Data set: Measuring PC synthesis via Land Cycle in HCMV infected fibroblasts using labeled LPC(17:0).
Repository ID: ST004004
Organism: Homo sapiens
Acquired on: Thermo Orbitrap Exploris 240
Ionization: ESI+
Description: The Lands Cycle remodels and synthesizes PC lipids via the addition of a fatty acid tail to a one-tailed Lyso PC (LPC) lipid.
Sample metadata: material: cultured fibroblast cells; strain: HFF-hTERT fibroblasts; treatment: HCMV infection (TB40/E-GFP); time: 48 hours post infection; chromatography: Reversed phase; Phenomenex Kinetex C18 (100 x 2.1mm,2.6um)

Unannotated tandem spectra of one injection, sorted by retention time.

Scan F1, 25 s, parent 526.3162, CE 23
strong (>30%): 233.499 212.549 166.747 124.476 120.347 111.338 98.233 82.281 77.410 64.294

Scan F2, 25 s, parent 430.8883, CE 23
strong (>30%): 361.027 360.027 237.288 143.025 88.978 78.064

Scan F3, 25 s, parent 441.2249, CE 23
strong (>30%): 441.225
medium (5-30%): 390.708
weak (<5%): 322.109 302.083 283.825 282.813 85.002

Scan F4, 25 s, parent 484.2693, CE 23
strong (>30%): 484.274 403.486 276.213 220.214 219.001 137.130 124.980 55.971

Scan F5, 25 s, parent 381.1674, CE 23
strong (>30%): 381.167
medium (5-30%): 368.055 353.165 215.774 205.073 179.795 175.792

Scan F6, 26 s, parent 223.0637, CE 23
strong (>30%): 223.063
medium (5-30%): 178.043 99.986 50.956

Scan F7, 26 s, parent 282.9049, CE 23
strong (>30%): 274.812 254.214 235.202 51.046 51.003

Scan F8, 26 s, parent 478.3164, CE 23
strong (>30%): 303.457 275.018 141.712 130.566 115.926 107.740 52.290

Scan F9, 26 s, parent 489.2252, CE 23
strong (>30%): 489.224
medium (5-30%): 208.894 141.846 113.925 107.862 59.064

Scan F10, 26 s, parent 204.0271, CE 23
strong (>30%): 204.027
medium (5-30%): 172.012 106.076 88.978 87.982

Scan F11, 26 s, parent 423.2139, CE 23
strong (>30%): 423.215
medium (5-30%): 228.865 210.914 118.844 58.068

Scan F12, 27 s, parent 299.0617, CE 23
strong (>30%): 299.062 146.182 142.172 107.952 58.073

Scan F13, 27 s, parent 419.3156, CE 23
strong (>30%): 153.035 132.821 130.034 88.978

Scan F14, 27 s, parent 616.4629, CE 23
strong (>30%): 419.161 386.682 328.798 138.097 115.003

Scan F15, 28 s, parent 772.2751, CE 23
strong (>30%): 369.124 295.103 282.759 239.095

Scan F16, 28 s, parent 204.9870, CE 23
strong (>30%): 204.987
medium (5-30%): 202.089 191.080 191.060 139.930 88.978 72.063

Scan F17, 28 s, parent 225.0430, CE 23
strong (>30%): 225.043
medium (5-30%): 132.988 123.056 88.978 83.087

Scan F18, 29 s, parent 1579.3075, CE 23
strong (>30%): 1311.276 1190.865 1039.864 718.253 548.195 438.675 385.348 243.471

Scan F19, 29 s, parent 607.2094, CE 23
strong (>30%): 444.509 235.171 232.150 190.224 128.032 114.044 68.975

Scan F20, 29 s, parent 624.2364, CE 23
strong (>30%): 585.935 472.494 422.220 315.851 297.712 295.103 232.763 66.008

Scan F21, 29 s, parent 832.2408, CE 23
strong (>30%): 355.070 299.062
medium (5-30%): 531.142 525.092 503.107 429.091 415.038 359.029 341.019 339.089 281.052 239.095 202.066 178.132 160.935 122.056

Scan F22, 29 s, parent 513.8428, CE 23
strong (>30%): 301.494 271.211 167.313 138.255 135.887 96.753 94.528 79.720 68.910 59.222

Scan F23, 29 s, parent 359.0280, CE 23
strong (>30%): 218.964 207.193 200.165 148.990 118.904

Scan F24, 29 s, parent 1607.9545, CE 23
strong (>30%): 1457.370 1375.885 1237.571 1232.751 624.658 491.760 290.364 220.611

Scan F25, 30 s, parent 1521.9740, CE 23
strong (>30%): 1521.979
medium (5-30%): 1420.861 1390.537 1179.037 923.369 918.758 516.272 380.003 356.793 196.618 173.485 152.572

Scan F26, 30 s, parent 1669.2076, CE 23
strong (>30%): 1472.184 1133.859 861.019 827.725 244.995 174.086

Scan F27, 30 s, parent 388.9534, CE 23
strong (>30%): 354.394 350.116 334.407 246.849 142.927 77.945 71.012 66.062 56.061 50.028

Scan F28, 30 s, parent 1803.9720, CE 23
strong (>30%): 1651.813 792.106 768.626 568.565 399.428 389.939 354.777 307.255 187.219 161.311

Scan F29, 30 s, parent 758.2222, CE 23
strong (>30%): 503.107 429.089 415.036 359.028 355.070 299.062
medium (5-30%): 758.219 369.125 341.018 295.104 281.050 239.094 225.043 221.085 167.056 149.045
weak (<5%): 539.236 491.421

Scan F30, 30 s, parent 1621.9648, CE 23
strong (>30%): 1621.970
medium (5-30%): 362.370 355.651 204.726 151.112

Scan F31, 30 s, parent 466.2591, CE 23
strong (>30%): 369.446 302.951 269.664 176.824 173.434 161.427 150.242 121.244 107.162 96.471 78.549 53.310

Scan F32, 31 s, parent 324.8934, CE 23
strong (>30%): 246.300 237.066 213.256 181.085 102.085

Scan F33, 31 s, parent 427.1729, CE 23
strong (>30%): 427.173 202.089 202.066
medium (5-30%): 362.718 171.177 153.869 103.049 84.876 72.091

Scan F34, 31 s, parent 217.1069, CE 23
strong (>30%): 217.109
medium (5-30%): 200.151 172.894 155.070 59.014

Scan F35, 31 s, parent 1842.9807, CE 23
strong (>30%): 629.708 517.166 398.473 348.954 339.144 332.404 327.006 314.408 304.706 285.895 200.030 188.724

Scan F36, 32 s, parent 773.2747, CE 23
strong (>30%): 740.398 621.177 512.199 450.198 122.108

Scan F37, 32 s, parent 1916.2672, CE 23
strong (>30%): 1463.307 1145.458 924.909 912.996 735.983 434.686 301.899 230.731 226.361 202.089 186.945 156.792

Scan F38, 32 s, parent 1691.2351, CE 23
strong (>30%): 1371.610 989.170 975.562 752.877 426.257 383.692 300.281 277.455 262.952 171.011

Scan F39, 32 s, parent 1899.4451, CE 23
strong (>30%): 903.724 859.809 266.625 260.683 246.630 191.535

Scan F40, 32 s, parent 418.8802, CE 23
strong (>30%): 405.960 194.911 120.545 118.302 112.398 87.432 71.277 60.347 53.667 53.471

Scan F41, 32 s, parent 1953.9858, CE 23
strong (>30%): 1647.221 1612.139 1510.453 1330.140 1235.955 613.430 556.267 488.072 239.850 235.391 210.993 193.292 156.069

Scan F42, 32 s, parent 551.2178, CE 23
strong (>30%): 252.170 201.771 121.065 101.885 70.096 69.015

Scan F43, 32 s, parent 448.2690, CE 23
strong (>30%): 373.166 359.429 200.114 93.921 84.979 50.008

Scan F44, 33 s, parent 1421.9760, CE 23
strong (>30%): 1421.976
medium (5-30%): 1224.491 898.677 738.274 410.154 262.934 249.166

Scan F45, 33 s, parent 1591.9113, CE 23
strong (>30%): 813.412 778.666 649.666 513.438 404.989 287.850 276.309 238.463 218.102 168.803 167.630 151.741

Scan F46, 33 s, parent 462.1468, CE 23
strong (>30%): 458.500 353.883 244.170 235.199 228.993 178.867 141.129 109.962

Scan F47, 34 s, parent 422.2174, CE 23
strong (>30%): 376.450 233.031 202.066 171.834 143.994 134.901 84.012 79.069 78.075 51.961

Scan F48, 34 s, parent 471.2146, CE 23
strong (>30%): 471.215
medium (5-30%): 387.153 296.055 103.006

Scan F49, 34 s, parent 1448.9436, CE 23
strong (>30%): 1200.476 1105.765 283.197 197.229

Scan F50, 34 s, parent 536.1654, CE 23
strong (>30%): 503.106 415.036 299.062 281.051
medium (5-30%): 383.750 312.995 265.027 125.017 77.085

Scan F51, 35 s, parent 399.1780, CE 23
strong (>30%): 399.178
weak (<5%): 371.767 252.879 202.066 177.144

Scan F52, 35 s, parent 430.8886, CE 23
strong (>30%): 361.027 235.382 178.477 131.806 73.725 63.653 62.364 54.886
medium (5-30%): 71.725

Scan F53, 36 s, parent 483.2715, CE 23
strong (>30%): 228.505 122.452 84.241 78.295

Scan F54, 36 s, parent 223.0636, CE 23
strong (>30%): 223.063 203.086
medium (5-30%): 175.971 124.892 81.989 76.106 57.036 52.982 52.012 50.988

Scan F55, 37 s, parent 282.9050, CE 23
strong (>30%): 250.165 176.626 76.792 76.034 72.343 56.697

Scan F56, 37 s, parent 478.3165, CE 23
strong (>30%): 388.051 218.146 208.862 202.871 168.029

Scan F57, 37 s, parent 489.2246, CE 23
strong (>30%): 489.226
medium (5-30%): 400.986 400.183 265.140 224.791 179.011 149.032 76.905

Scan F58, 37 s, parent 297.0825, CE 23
strong (>30%): 173.889 153.871 56.915

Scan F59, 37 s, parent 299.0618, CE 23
strong (>30%): 299.063 203.086
medium (5-30%): 198.071 181.031 167.102 98.116

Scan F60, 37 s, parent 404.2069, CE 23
strong (>30%): 368.403 280.444 235.403 151.900 110.813 59.551

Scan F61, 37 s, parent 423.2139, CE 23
strong (>30%): 423.214
medium (5-30%): 333.769 263.321 251.224 200.808 161.180 63.884

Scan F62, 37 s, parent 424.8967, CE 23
strong (>30%): 341.246 271.157

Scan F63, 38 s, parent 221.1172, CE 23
strong (>30%): 221.117
medium (5-30%): 171.969 90.977 88.978 88.019

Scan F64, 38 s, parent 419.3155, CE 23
strong (>30%): 205.274 204.414 199.359 174.561 114.352 55.388

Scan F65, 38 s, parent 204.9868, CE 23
strong (>30%): 204.987
medium (5-30%): 93.096 88.978

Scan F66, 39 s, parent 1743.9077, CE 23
strong (>30%): 1028.558 867.970 418.556 210.783 175.206

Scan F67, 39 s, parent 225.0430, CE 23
strong (>30%): 225.043
medium (5-30%): 149.149 67.019

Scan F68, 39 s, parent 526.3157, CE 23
strong (>30%): 396.843 153.977 116.041 60.068

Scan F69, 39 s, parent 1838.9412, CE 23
strong (>30%): 1721.488 951.951 812.872 473.340 390.555 328.602 305.131 256.933 206.246 198.314

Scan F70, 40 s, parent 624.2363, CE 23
strong (>30%): 369.122 329.377 311.155 273.027 239.095 196.118

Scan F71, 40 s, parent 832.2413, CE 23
strong (>30%): 355.070 299.061
medium (5-30%): 622.835 583.099 429.089 415.037 281.051 239.096 221.085 197.005 178.180 164.119 119.120 107.967 100.977

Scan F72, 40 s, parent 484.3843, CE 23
strong (>30%): 298.356 277.752 198.007 94.042

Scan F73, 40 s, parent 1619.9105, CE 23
strong (>30%): 1335.176 1255.082 581.891 497.923 241.371 228.372

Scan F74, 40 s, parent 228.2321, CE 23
strong (>30%): 228.232
medium (5-30%): 215.507 175.457 164.344 156.259 113.649 79.300 55.993
